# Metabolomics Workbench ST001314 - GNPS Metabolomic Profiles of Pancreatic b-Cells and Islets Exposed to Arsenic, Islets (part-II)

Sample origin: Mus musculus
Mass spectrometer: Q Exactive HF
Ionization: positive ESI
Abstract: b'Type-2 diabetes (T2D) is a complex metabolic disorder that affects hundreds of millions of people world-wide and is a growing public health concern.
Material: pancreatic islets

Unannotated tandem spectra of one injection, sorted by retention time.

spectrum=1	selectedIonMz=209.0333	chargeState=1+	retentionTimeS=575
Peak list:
    [84.9596,999]
    [162.9973,297]
    [102.9702,169]
    [144.9903,91]
    [98.9865,54]
    [177.0110,50]
    [120.9805,47]
    [181.0038,41]
    [117.0005,35]
//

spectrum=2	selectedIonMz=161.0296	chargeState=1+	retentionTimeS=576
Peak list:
    [115.0145,999]
    [129.0302,933]
    [127.0346,433]
    [159.0131,244]
    [132.9582,240]
    [96.9376,236]
    [133.0249,213]
    [146.9735,170]
    [114.9484,155]
    [113.0189,150]
    [146.9930,139]
    [147.0169,121]
    [147.0413,102]
    [116.9652,68]
//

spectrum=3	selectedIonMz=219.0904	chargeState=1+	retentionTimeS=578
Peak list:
    [205.0116,999]
    [191.0586,728]
    [209.0690,229]
    [190.9976,164]
    [175.0015,151]
    [187.0000,149]
    [173.0471,138]
    [178.0199,90]
    [84.9598,56]
    [205.0765,52]
    [172.9858,46]
    [156.9912,40]
    [206.0123,38]
    [189.0164,35]
//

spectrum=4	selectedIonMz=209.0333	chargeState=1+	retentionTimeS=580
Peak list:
    [84.9597,999]
    [162.9982,278]
    [102.9703,153]
    [144.9904,93]
    [177.0079,53]
    [98.9865,48]
    [181.0067,44]
    [120.9811,41]
//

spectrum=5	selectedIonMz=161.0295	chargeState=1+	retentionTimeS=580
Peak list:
    [115.0144,999]
    [129.0301,916]
    [127.0344,449]
    [159.0129,245]
    [132.9583,240]
    [96.9376,209]
    [133.0248,208]
    [146.9733,184]
    [114.9483,168]
    [113.0187,146]
    [146.9930,126]
    [147.0167,107]
    [147.0407,102]
    [119.0160,92]
//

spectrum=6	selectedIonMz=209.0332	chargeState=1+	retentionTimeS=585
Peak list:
    [84.9596,999]
    [162.9982,243]
    [102.9702,127]
    [144.9897,94]
    [98.9865,51]
    [177.0079,42]
    [181.0077,31]
//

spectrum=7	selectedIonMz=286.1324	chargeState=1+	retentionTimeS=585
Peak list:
    [272.1164,999]
    [254.1061,299]
    [286.1306,80]
    [273.1194,68]
    [98.9841,31]
//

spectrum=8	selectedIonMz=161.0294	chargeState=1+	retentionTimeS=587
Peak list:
    [115.0145,999]
    [129.0302,933]
    [127.0345,439]
    [132.9584,235]
    [159.0131,217]
    [96.9376,215]
    [133.0249,199]
    [146.9740,159]
    [113.0189,140]
    [114.9483,139]
    [146.9935,126]
    [147.0415,124]
    [147.0173,100]
    [119.0191,72]
//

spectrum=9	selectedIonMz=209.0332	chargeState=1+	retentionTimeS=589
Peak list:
    [84.9596,999]
    [162.9981,278]
    [102.9701,150]
    [144.9902,92]
    [98.9866,53]
    [177.0077,52]
    [120.9808,37]
    [181.0038,35]
//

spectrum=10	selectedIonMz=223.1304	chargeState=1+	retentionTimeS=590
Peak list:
    [223.1321,999]
    [191.1046,622]
    [163.9772,421]
    [84.9596,414]
    [145.9665,406]
    [177.9620,351]
    [163.0279,255]
    [177.9937,206]
    [191.0233,178]
    [149.9611,165]
    [127.9565,138]
    [162.9945,129]
    [159.9827,127]
    [167.0434,122]
//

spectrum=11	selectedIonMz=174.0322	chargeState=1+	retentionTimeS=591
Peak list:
    [160.0140,999]
    [161.0102,380]
    [98.9593,170]
    [131.9819,110]
    [159.0151,104]
    [132.0809,98]
    [114.9641,81]
    [117.9659,68]
    [157.9985,65]
    [145.9977,63]
    [174.0317,63]
    [116.9664,56]
    [130.9821,55]
    [132.9782,46]
//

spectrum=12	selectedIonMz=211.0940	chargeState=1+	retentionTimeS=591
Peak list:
    [211.0915,999]
    [153.0534,341]
    [181.0498,309]
    [84.9598,180]
    [123.0419,163]
    [196.9966,162]
    [80.9477,147]
    [132.9026,133]
    [150.9691,133]
    [132.9582,101]
    [151.1123,100]
    [179.1046,85]
    [86.9544,78]
    [133.1014,77]
//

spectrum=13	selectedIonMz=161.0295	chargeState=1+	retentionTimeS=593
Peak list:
    [115.0145,999]
    [129.0302,947]
    [127.0345,442]
    [132.9584,239]
    [146.9735,214]
    [159.0133,213]
    [133.0248,210]
    [96.9375,202]
    [114.9483,169]
    [113.0188,146]
    [146.9933,112]
    [147.0409,107]
    [147.0168,100]
    [119.0155,77]
//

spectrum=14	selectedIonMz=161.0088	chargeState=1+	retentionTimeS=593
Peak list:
    [115.0145,999]
    [129.0302,892]
    [127.0344,419]
    [132.9582,255]
    [96.9375,222]
    [133.0247,180]
    [159.0132,176]
    [146.9735,159]
    [113.0186,155]
    [114.9483,145]
    [146.9932,116]
    [147.0409,111]
    [147.0173,83]
    [116.9653,64]
//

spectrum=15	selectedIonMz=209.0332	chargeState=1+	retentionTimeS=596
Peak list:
    [84.9595,999]
    [162.9979,273]
    [102.9701,140]
    [144.9902,97]
    [98.9866,50]
    [177.0085,46]
    [120.9800,31]
    [181.0068,31]
//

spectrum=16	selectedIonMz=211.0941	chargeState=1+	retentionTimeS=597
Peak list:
    [211.0918,999]
    [153.0540,243]
    [181.0488,217]
    [84.9597,178]
    [80.9476,149]
    [150.9679,144]
    [123.0415,121]
    [196.9965,113]
    [132.9577,110]
    [193.1219,106]
    [132.9030,97]
    [86.9550,88]
    [151.1110,82]
    [104.9624,77]
//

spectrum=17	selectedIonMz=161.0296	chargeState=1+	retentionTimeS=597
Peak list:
    [115.0145,999]
    [129.0303,857]
    [127.0346,404]
    [132.9580,225]
    [96.9376,195]
    [133.0249,193]
    [159.0132,192]
    [146.9732,173]
    [113.0189,149]
    [114.9482,146]
    [147.0407,108]
    [147.0167,105]
    [146.9931,95]
    [119.0154,68]
//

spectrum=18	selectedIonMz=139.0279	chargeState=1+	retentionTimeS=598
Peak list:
    [74.0965,999]
    [125.0391,368]
    [88.9526,358]
    [114.0887,204]
    [111.0235,191]
    [84.9602,132]
    [106.9630,70]
    [90.9522,70]
    [96.0784,65]
    [121.0405,63]
    [93.0705,53]
    [83.0486,49]
    [56.9647,44]
    [97.0075,37]
//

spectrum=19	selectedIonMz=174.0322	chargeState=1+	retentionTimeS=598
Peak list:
    [160.0139,999]
    [161.0101,408]
    [98.9594,179]
    [132.0806,109]
    [159.0154,108]
    [131.9821,98]
    [114.9639,75]
    [117.9659,69]
    [145.9977,63]
    [157.9984,63]
    [174.0315,60]
    [116.9660,59]
    [160.9645,49]
    [130.9816,49]
//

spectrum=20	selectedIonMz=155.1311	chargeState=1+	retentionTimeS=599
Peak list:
    [113.0188,999]
    [141.0134,562]
    [99.0033,104]
    [123.0031,98]
    [127.0344,94]
    [108.9591,89]
    [106.9434,76]
    [60.0810,62]
    [95.0082,57]
    [90.9034,38]
    [80.9929,32]
    [95.0857,31]
//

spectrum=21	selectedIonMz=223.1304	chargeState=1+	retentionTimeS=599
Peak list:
    [223.1337,999]
    [145.9664,498]
    [177.9633,497]
    [191.1047,472]
    [84.9596,449]
    [163.9767,433]
    [191.0243,317]
    [163.0287,230]
    [177.9942,214]
    [149.9614,191]
    [162.9937,179]
    [127.9556,178]
    [195.9782,144]
    [167.9717,134]
//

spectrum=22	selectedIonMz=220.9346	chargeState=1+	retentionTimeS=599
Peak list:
    [90.9765,999]
    [203.0635,481]
    [84.9595,323]
    [106.0861,271]
    [207.0094,143]
    [175.0292,113]
    [192.9842,103]
    [180.0348,101]
    [170.0837,86]
    [203.1037,72]
    [123.0446,68]
    [179.0238,68]
    [169.0755,58]
    [174.9960,45]
//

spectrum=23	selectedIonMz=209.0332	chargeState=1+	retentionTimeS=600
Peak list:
    [84.9597,999]
    [162.9977,263]
    [102.9702,148]
    [144.9900,86]
    [98.9865,51]
    [177.0092,46]
    [120.9810,42]
    [181.0053,39]
//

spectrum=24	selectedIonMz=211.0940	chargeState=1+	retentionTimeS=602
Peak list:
    [211.0919,999]
    [153.0545,192]
    [181.0493,189]
    [84.9596,175]
    [132.9028,140]
    [150.9686,130]
    [123.0415,123]
    [196.9987,120]
    [104.9646,119]
    [86.9551,98]
    [80.9474,96]
    [193.1230,88]
    [146.9686,83]
    [151.1107,83]
//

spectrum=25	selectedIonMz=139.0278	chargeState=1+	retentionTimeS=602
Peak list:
    [74.0963,999]
    [125.0389,363]
    [88.9525,325]
    [111.0232,201]
    [114.0884,153]
    [84.9593,142]
    [90.9518,78]
    [121.0404,71]
    [96.0780,63]
    [106.9625,62]
    [74.9309,61]
    [56.9648,42]
    [80.9938,38]
    [69.0329,37]
//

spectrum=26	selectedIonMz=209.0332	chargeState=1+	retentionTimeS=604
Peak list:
    [84.9597,999]
    [162.9973,273]
    [102.9703,164]
    [144.9902,87]
    [177.0095,49]
    [98.9869,45]
    [181.0051,43]
    [120.9808,40]
//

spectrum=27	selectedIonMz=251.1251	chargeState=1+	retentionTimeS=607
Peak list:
    [251.1236,999]
    [206.9798,635]
    [236.9910,395]
    [188.9694,234]
    [218.9806,211]
    [98.9844,163]
    [205.0099,135]
    [219.0511,122]
    [192.9651,93]
    [220.9934,64]
    [207.9784,49]
    [222.9745,46]
    [174.9915,45]
    [141.0004,45]
//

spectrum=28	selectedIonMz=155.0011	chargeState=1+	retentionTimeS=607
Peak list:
    [113.0188,999]
    [141.0133,551]
    [99.0032,102]
    [106.9434,91]
    [123.0031,89]
    [127.0345,86]
    [108.9589,85]
    [95.0082,59]
    [60.0809,49]
    [80.9926,30]
//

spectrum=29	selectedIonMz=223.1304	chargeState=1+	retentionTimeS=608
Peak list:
    [223.1338,999]
    [163.9779,426]
    [84.9596,409]
    [177.9637,397]
    [145.9661,391]
    [191.1039,356]
    [191.0244,220]
    [163.0285,218]
    [177.9948,195]
    [149.9612,175]
    [127.9567,167]
    [162.9931,127]
    [90.9480,114]
    [105.9347,109]
//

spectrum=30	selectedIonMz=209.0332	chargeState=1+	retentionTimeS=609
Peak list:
    [84.9596,999]
    [162.9977,266]
    [102.9701,161]
    [144.9897,77]
    [177.0093,47]
    [120.9810,44]
    [98.9866,42]
    [181.0074,40]
//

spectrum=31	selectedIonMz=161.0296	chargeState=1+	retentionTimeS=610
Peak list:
    [115.0145,999]
    [129.0302,927]
    [127.0346,438]
    [132.9586,228]
    [96.9375,214]
    [133.0248,212]
    [159.0132,191]
    [146.9733,183]
    [113.0186,140]
    [114.9488,121]
    [147.0406,112]
    [147.0159,101]
    [146.9933,84]
    [119.0158,65]
//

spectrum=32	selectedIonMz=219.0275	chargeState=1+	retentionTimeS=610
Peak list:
    [205.0114,999]
    [190.9948,173]
    [187.0004,160]
    [175.0010,158]
    [141.0006,129]
    [84.9595,64]
    [203.1431,51]
    [191.0598,44]
    [156.9916,36]
    [95.0492,32]
    [206.0109,30]
//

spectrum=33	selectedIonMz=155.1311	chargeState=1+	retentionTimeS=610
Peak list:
    [113.0189,999]
    [141.0135,542]
    [127.0345,116]
    [99.0032,102]
    [108.9590,97]
    [106.9434,86]
    [123.0033,83]
    [60.0810,65]
    [95.0082,50]
    [90.9031,34]
    [140.9415,31]
//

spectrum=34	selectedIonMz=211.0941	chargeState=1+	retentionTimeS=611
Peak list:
    [211.0956,999]
    [84.9600,182]
    [153.0550,181]
    [181.0508,180]
    [150.9697,159]
    [123.0429,152]
    [197.0003,133]
    [179.1039,112]
    [132.9579,110]
    [86.9550,101]
    [132.9029,87]
    [193.1239,81]
    [80.9481,79]
    [104.9643,68]
//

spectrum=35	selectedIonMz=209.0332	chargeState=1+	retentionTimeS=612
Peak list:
    [84.9596,999]
    [162.9971,264]
    [102.9702,155]
    [144.9900,87]
    [98.9864,51]
    [177.0083,50]
    [181.0040,35]
    [120.9812,33]
    [116.9971,31]
//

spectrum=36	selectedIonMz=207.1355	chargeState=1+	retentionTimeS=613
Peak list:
    [207.1370,999]
    [160.9600,387]
    [178.9574,366]
    [98.9598,353]
    [84.9591,337]
    [192.9680,301]
    [142.9497,170]
    [146.9677,165]
    [164.9790,161]
    [165.0081,117]
    [146.9963,107]
    [179.9568,90]
    [174.9924,72]
    [161.0109,70]
//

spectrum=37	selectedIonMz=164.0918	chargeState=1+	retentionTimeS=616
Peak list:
    [104.9632,999]
    [119.0188,548]
    [117.9457,395]
    [90.9476,292]
    [99.9350,278]
    [150.9686,270]
    [132.9580,248]
    [122.9737,244]
    [88.9682,240]
    [72.9370,218]
    [135.9564,151]
    [74.9527,147]
    [105.9346,140]
    [118.9426,135]
//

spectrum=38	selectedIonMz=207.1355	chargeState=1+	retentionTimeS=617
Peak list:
    [207.1364,999]
    [98.9593,353]
    [84.9599,330]
    [160.9608,328]
    [192.9690,260]
    [178.9566,255]
    [164.9772,183]
    [146.9674,164]
    [142.9487,155]
    [165.0078,99]
    [193.0056,85]
    [161.0117,80]
    [146.9941,75]
    [147.9678,65]
//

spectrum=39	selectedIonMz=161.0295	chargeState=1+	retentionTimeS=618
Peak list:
    [129.0302,999]
    [115.0146,983]
    [127.0345,428]
    [132.9586,238]
    [96.9375,205]
    [133.0250,200]
    [159.0132,183]
    [146.9704,175]
    [113.0188,150]
    [114.9484,130]
    [147.0412,113]
    [147.0164,110]
    [146.9934,87]
    [119.0167,73]
//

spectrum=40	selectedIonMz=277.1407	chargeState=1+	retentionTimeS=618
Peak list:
    [277.1393,999]
    [203.0643,246]
    [235.0347,245]
    [245.0768,111]
    [263.0632,52]
    [123.0423,49]
    [84.9591,49]
    [231.0525,42]
    [203.1040,39]
    [217.0273,38]
    [262.9280,33]
    [217.0705,30]
    [204.0675,22]
    [165.0487,21]
//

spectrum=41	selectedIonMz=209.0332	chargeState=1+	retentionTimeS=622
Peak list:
    [84.9596,999]
    [162.9976,262]
    [102.9701,150]
    [144.9900,84]
    [177.0085,49]
    [98.9864,49]
    [120.9807,39]
    [181.0057,38]
//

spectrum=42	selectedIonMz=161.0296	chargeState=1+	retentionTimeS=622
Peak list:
    [115.0146,999]
    [129.0303,920]
    [127.0346,420]
    [132.9584,223]
    [96.9377,203]
    [133.0249,200]
    [159.0129,178]
    [146.9706,165]
    [113.0189,145]
    [114.9481,134]
    [147.0408,116]
    [147.0163,95]
    [146.9931,76]
    [119.0154,63]
//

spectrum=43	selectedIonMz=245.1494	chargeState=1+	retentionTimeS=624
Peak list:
    [245.1501,999]
    [183.9117,485]
    [217.9538,284]
    [201.9223,250]
    [213.9583,162]
    [231.9697,156]
    [199.9431,140]
    [203.9377,110]
    [157.0973,97]
    [198.9876,85]
    [231.0514,71]
    [219.9320,67]
    [84.9601,53]
    [185.9254,53]
//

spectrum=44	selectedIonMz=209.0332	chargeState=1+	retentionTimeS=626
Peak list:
    [84.9597,999]
    [162.9977,271]
    [102.9702,151]
    [144.9901,82]
    [98.9867,45]
    [177.0090,44]
    [181.0044,39]
    [120.9808,33]
//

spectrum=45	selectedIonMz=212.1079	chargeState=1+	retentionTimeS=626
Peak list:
    [84.9596,999]
    [198.9859,853]
    [212.1060,802]
    [153.0538,546]
    [168.9747,540]
    [181.0488,523]
    [180.1360,430]
    [88.9531,366]
    [134.9965,249]
    [182.9908,215]
    [83.0212,211]
    [102.9708,133]
    [116.9865,132]
    [166.9888,130]
//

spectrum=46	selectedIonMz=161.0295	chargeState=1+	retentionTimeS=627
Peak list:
    [115.0145,999]
    [129.0303,974]
    [127.0347,420]
    [96.9377,229]
    [132.9583,222]
    [133.0249,202]
    [146.9735,167]
    [159.0132,163]
    [114.9483,148]
    [113.0188,143]
    [147.0408,118]
    [147.0172,94]
    [146.9932,78]
    [119.0185,62]
//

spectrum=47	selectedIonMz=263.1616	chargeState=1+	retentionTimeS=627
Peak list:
    [263.1645,999]
    [84.9596,266]
    [249.1023,202]
    [216.9520,131]
    [231.0919,129]
    [234.9620,125]
    [192.9107,82]
    [174.8993,54]
    [248.9028,54]
    [248.9718,48]
    [220.9058,47]
    [203.0983,31]
    [56.9652,28]
    [210.9229,27]
//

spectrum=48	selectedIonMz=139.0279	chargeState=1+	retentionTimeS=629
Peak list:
    [74.0964,999]
    [125.0392,438]
    [88.9523,374]
    [111.0232,249]
    [114.0889,187]
    [84.9596,79]
    [90.9521,75]
    [121.0400,64]
    [96.0784,59]
    [120.9631,57]
    [97.0068,44]
    [93.0129,42]
    [106.9629,41]
    [56.9651,41]
//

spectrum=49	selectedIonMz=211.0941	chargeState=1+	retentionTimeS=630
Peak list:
    [211.0912,999]
    [153.0547,342]
    [181.0500,305]
    [84.9597,199]
    [150.9689,189]
    [132.9591,180]
    [132.9036,178]
    [80.9476,170]
    [151.1126,166]
    [123.0417,163]
    [179.1052,146]
    [193.1229,122]
    [104.9640,119]
    [179.0693,93]
//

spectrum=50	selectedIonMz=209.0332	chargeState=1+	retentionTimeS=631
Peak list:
    [84.9596,999]
    [162.9970,260]
    [102.9702,145]
    [144.9899,80]
    [177.0076,55]
    [98.9866,46]
    [120.9805,38]
    [181.0054,34]
//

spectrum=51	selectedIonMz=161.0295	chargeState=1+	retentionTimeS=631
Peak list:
    [115.0146,999]
    [129.0303,899]
    [127.0347,387]
    [132.9585,234]
    [96.9376,219]
    [133.0250,195]
    [146.9733,186]
    [159.0132,156]
    [114.9482,144]
    [113.0189,139]
    [147.0405,114]
    [147.0157,101]
    [146.9934,82]
    [119.0160,72]
//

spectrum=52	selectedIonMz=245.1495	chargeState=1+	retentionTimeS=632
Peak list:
    [245.1502,999]
    [183.9120,442]
    [217.9535,291]
    [201.9221,239]
    [231.9692,177]
    [213.9579,160]
    [199.9430,145]
    [203.9379,112]
    [157.0974,110]
    [198.9879,81]
    [219.9315,64]
    [231.0498,63]
    [84.9597,59]
    [185.9270,53]
//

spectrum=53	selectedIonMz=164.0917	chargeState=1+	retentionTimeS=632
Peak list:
    [104.9633,999]
    [119.0189,503]
    [117.9458,365]
    [99.9351,325]
    [88.9683,307]
    [132.9583,278]
    [90.9477,252]
    [150.9688,239]
    [72.9371,209]
    [122.9739,193]
    [74.9528,175]
    [118.9427,149]
    [101.0083,145]
    [105.9348,141]
//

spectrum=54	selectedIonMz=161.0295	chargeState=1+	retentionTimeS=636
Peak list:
    [115.0145,999]
    [129.0302,966]
    [127.0345,423]
    [132.9584,235]
    [96.9375,208]
    [133.0248,202]
    [146.9708,173]
    [159.0132,148]
    [113.0187,144]
    [114.9485,138]
    [147.0411,129]
    [119.0167,90]
    [147.0165,82]
    [146.9934,71]
//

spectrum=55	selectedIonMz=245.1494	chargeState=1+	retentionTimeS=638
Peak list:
    [245.1499,999]
    [183.9117,444]
    [217.9538,292]
    [201.9225,237]
    [213.9587,160]
    [231.9689,146]
    [199.9432,135]
    [157.0966,107]
    [203.9380,106]
    [198.9852,77]
    [219.9316,68]
    [231.0490,67]
    [185.9285,54]
    [84.9599,51]
//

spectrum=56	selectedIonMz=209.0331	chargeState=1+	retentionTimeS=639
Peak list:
    [84.9596,999]
    [162.9974,257]
    [102.9701,145]
    [144.9901,89]
    [98.9865,58]
    [177.0079,44]
    [181.0045,39]
    [120.9806,35]
    [100.9581,31]
//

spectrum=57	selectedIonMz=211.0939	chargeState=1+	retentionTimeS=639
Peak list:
    [211.0908,999]
    [153.0542,246]
    [196.9982,226]
    [181.0500,205]
    [80.9473,203]
    [84.9596,182]
    [150.9689,154]
    [123.0418,151]
    [132.9021,143]
    [179.1025,137]
    [132.9593,134]
    [104.9644,101]
    [179.0657,79]
    [133.1004,76]
//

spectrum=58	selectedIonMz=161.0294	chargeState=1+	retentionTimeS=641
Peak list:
    [115.0145,999]
    [129.0302,926]
    [127.0346,417]
    [132.9586,230]
    [133.0248,195]
    [96.9375,186]
    [159.0131,150]
    [113.0191,142]
    [146.9709,140]
    [114.9484,114]
    [147.0169,100]
    [147.0414,94]
    [119.0161,68]
    [146.9933,59]
//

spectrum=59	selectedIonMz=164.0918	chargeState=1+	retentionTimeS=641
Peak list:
    [104.9633,999]
    [119.0189,569]
    [117.9459,380]
    [99.9351,342]
    [88.9683,319]
    [132.9582,273]
    [90.9477,243]
    [150.9687,229]
    [72.9371,201]
    [122.9739,190]
    [74.9527,170]
    [101.0083,165]
    [118.9427,146]
    [105.9347,136]
//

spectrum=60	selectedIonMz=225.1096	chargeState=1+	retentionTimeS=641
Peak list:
    [225.1078,999]
    [84.9589,150]
    [210.9496,117]
    [132.9023,87]
    [146.9676,64]
    [178.9639,63]
    [193.1243,51]
    [160.9541,42]
    [116.9617,39]
    [55.9348,36]
    [85.0569,30]
//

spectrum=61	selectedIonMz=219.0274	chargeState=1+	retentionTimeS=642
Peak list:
    [205.0113,999]
    [190.9948,169]
    [175.0010,150]
    [186.9996,146]
    [219.0291,127]
    [141.0005,78]
    [84.9599,63]
    [203.1436,47]
    [156.9913,40]
    [172.9845,30]
//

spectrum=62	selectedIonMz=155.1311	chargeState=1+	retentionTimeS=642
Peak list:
    [113.0188,999]
    [141.0135,549]
    [99.0032,109]
    [108.9590,106]
    [106.9434,106]
    [127.0346,99]
    [123.0032,87]
    [60.0809,75]
    [95.0083,60]
    [90.9034,35]
    [95.0857,33]
    [80.9928,32]
//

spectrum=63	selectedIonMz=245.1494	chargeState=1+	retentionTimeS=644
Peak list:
    [245.1494,999]
    [183.9120,458]
    [217.9536,268]
    [201.9222,203]
    [213.9588,142]
    [199.9436,138]
    [231.9697,131]
    [203.9383,107]
    [227.2204,103]
    [157.0965,99]
    [231.0499,63]
    [198.9845,61]
    [213.1675,59]
    [185.9271,55]
//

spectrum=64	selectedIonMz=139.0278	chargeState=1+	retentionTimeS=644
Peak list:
    [74.0963,999]
    [125.0392,530]
    [88.9526,350]
    [111.0231,249]
    [114.0884,171]
    [90.9522,125]
    [84.9594,115]
    [121.0390,78]
    [96.0784,76]
    [56.9648,71]
    [120.9615,61]
    [106.9631,54]
    [74.9309,48]
    [93.0127,44]
//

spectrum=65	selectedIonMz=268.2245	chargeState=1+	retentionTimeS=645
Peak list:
    [268.2268,999]
    [240.9092,180]
    [90.9771,127]
    [255.0943,112]
    [84.9600,101]
    [222.9013,89]
    [133.0656,71]
    [222.9750,49]
    [136.0607,45]
    [136.8238,36]
    [123.0412,34]
    [54.9268,25]
//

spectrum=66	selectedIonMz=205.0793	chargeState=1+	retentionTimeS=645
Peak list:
    [190.9960,999]
    [177.9563,939]
    [191.9716,786]
    [145.9664,527]
    [205.0798,468]
    [158.9633,455]
    [163.9771,418]
    [96.9627,385]
    [164.0403,262]
    [140.9523,212]
    [84.9595,194]
    [159.9461,174]
    [172.9849,165]
    [127.9560,159]
//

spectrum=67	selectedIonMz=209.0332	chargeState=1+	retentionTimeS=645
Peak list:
    [84.9596,999]
    [162.9969,260]
    [102.9701,148]
    [144.9900,78]
    [98.9865,49]
    [177.0075,48]
    [120.9808,38]
    [181.0043,35]
//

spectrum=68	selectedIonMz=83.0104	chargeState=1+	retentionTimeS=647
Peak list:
    [55.0546,999]
//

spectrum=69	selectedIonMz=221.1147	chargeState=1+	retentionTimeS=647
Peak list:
    [90.9766,999]
    [203.0638,525]
    [84.9596,328]
    [106.0861,316]
    [221.1143,238]
    [207.0097,126]
    [175.0298,119]
    [170.0838,113]
    [192.9881,96]
    [180.0367,72]
    [144.0815,63]
    [207.0535,63]
    [206.9290,63]
    [102.9703,62]
//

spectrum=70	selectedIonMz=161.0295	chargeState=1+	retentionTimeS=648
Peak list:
    [115.0145,999]
    [129.0302,904]
    [127.0344,444]
    [132.9584,207]
    [133.0247,201]
    [96.9375,185]
    [146.9710,160]
    [113.0186,148]
    [159.0137,123]
    [114.9482,122]
    [147.0411,117]
    [147.0164,85]
    [119.0159,65]
    [146.9934,51]
//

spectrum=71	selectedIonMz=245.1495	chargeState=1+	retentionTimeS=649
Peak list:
    [245.1507,999]
    [183.9121,423]
    [217.9541,254]
    [201.9222,225]
    [231.9686,135]
    [199.9436,133]
    [213.9584,132]
    [203.9382,111]
    [157.0970,102]
    [198.9874,73]
    [219.9336,71]
    [185.9281,60]
    [231.0494,55]
    [217.0335,37]
//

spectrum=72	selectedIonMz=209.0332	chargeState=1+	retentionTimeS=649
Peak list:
    [84.9596,999]
    [162.9963,263]
    [102.9700,146]
    [144.9897,79]
    [135.0803,60]
    [177.0063,48]
    [98.9865,45]
    [120.9807,35]
    [181.0026,31]
    [100.9577,30]
//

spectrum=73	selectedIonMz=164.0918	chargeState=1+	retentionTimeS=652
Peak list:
    [104.9633,999]
    [119.0189,617]
    [117.9458,478]
    [99.9351,355]
    [150.9688,301]
    [90.9476,294]
    [88.9683,269]
    [132.9581,263]
    [122.9738,254]
    [72.9371,217]
    [74.9527,163]
    [135.9565,161]
    [101.0083,157]
    [118.9426,153]
//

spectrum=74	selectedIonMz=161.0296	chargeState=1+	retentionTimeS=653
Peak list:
    [115.0145,999]
    [129.0301,952]
    [127.0345,454]
    [132.9584,213]
    [133.0249,197]
    [96.9374,163]
    [146.9710,160]
    [147.0406,146]
    [113.0186,135]
    [159.0133,127]
    [114.9482,122]
    [119.0165,79]
    [147.0157,73]
    [146.9935,64]
//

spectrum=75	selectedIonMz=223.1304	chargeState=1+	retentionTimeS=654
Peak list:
    [223.1323,999]
    [163.9757,355]
    [145.9659,338]
    [84.9596,276]
    [177.9938,233]
    [177.9663,216]
    [191.1039,180]
    [149.9617,148]
    [163.0283,138]
    [159.9824,135]
    [149.0232,120]
    [105.9346,119]
    [162.9947,106]
    [127.9569,97]
//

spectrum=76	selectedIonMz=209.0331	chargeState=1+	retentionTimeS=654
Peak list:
    [84.9596,999]
    [162.9952,258]
    [102.9701,156]
    [144.9843,72]
    [98.9867,42]
    [177.0069,41]
    [135.0802,39]
    [120.9803,38]
    [181.0035,31]
    [100.9588,30]
//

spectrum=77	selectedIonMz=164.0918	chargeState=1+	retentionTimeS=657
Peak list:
    [104.9633,999]
    [119.0189,622]
    [117.9458,426]
    [99.9350,356]
    [88.9684,276]
    [132.9582,262]
    [90.9477,255]
    [150.9688,252]
    [122.9738,222]
    [72.9371,210]
    [101.0083,185]
    [74.9527,154]
    [118.9427,143]
    [135.9565,139]
//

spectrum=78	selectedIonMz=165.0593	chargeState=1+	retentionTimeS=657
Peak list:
    [84.9595,999]
    [102.9701,162]
    [106.9635,103]
    [120.0199,102]
    [104.9479,101]
    [134.9964,74]
    [116.9856,63]
    [120.9806,53]
    [121.0163,50]
//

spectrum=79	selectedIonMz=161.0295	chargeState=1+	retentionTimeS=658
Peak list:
    [115.0144,999]
    [129.0300,908]
    [127.0345,423]
    [132.9583,200]
    [133.0246,188]
    [96.9375,165]
    [146.9707,153]
    [113.0188,147]
    [114.9482,130]
    [147.0408,129]
    [159.0129,114]
    [147.0154,94]
    [119.0156,61]
    [119.0856,47]
//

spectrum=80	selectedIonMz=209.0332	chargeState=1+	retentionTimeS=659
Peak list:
    [84.9595,999]
    [162.9957,253]
    [102.9701,148]
    [144.9894,73]
    [177.0078,51]
    [98.9862,43]
    [181.0014,37]
    [120.9805,35]
//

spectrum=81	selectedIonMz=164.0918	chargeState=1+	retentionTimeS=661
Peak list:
    [104.9633,999]
    [119.0189,619]
    [117.9457,449]
    [99.9350,399]
    [88.9683,299]
    [132.9582,259]
    [150.9688,250]
    [90.9476,233]
    [72.9370,212]
    [122.9738,190]
    [101.0083,182]
    [74.9527,159]
    [105.9348,144]
    [118.9426,142]
//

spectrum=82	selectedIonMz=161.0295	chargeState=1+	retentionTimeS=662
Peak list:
    [115.0145,999]
    [129.0301,939]
    [127.0345,452]
    [133.0247,202]
    [132.9583,195]
    [96.9376,188]
    [146.9714,173]
    [113.0186,146]
    [147.0411,125]
    [114.9483,117]
    [159.0133,113]
    [147.0159,98]
    [119.0162,69]
    [116.9656,42]
//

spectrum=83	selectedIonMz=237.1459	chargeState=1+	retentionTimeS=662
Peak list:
    [237.1487,999]
    [222.9743,309]
    [192.9643,194]
    [190.9975,193]
    [208.9606,147]
    [205.0126,123]
    [90.9763,104]
    [204.9665,100]
    [84.9599,84]
    [192.0732,80]
    [190.9529,75]
    [174.9550,71]
    [179.1075,64]
    [191.0635,63]
//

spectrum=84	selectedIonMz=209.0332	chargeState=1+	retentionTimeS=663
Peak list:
    [84.9597,999]
    [162.9956,267]
    [102.9703,166]
    [144.9897,75]
    [177.0088,51]
    [98.9864,45]
    [120.9806,43]
    [181.0051,33]
//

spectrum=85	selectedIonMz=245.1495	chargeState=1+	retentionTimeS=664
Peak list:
    [245.1502,999]
    [183.9120,451]
    [217.9528,251]
    [201.9221,223]
    [199.9431,142]
    [231.9698,138]
    [213.9588,134]
    [203.9389,102]
    [157.0972,95]
    [231.0511,70]
    [198.9874,59]
    [219.9330,58]
    [84.9594,58]
    [185.9278,55]
//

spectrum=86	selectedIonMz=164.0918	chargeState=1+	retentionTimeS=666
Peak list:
    [104.9633,999]
    [119.0189,660]
    [117.9457,463]
    [99.9351,390]
    [88.9683,266]
    [90.9477,261]
    [150.9687,257]
    [132.9582,256]
    [72.9371,220]
    [122.9738,212]
    [101.0083,174]
    [74.9527,157]
    [135.9565,149]
    [118.9426,144]
//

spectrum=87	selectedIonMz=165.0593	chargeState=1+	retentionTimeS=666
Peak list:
    [84.9596,999]
    [102.9702,157]
    [120.0200,113]
    [106.9637,103]
    [104.9480,95]
    [134.9963,80]
    [116.9858,68]
    [120.9808,56]
    [121.0165,53]
//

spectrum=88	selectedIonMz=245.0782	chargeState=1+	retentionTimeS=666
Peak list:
    [245.0800,999]
    [183.9118,446]
    [217.9535,265]
    [201.9230,230]
    [171.0051,183]
    [213.9599,146]
    [231.9697,143]
    [199.9434,129]
    [157.0968,125]
    [203.9383,97]
    [231.0521,77]
    [198.9848,73]
    [219.9337,59]
    [84.9597,54]
//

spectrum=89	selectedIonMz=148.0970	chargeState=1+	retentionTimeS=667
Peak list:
    [84.9596,999]
    [102.9701,157]
    [120.9807,41]
    [88.0756,34]
    [121.0273,30]
//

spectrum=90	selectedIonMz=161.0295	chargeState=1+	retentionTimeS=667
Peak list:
    [115.0144,999]
    [129.0302,923]
    [127.0345,431]
    [133.0247,209]
    [132.9584,194]
    [96.9375,163]
    [146.9713,160]
    [147.0410,142]
    [113.0187,141]
    [114.9483,113]
    [159.0129,97]
    [147.0155,92]
    [119.0162,66]
    [146.9935,42]
//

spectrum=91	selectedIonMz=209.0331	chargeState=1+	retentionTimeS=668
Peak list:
    [84.9596,999]
    [162.9968,254]
    [102.9701,158]
    [144.9895,82]
    [177.0072,50]
    [98.9866,45]
    [181.0039,40]
    [120.9810,37]
    [100.9584,33]
//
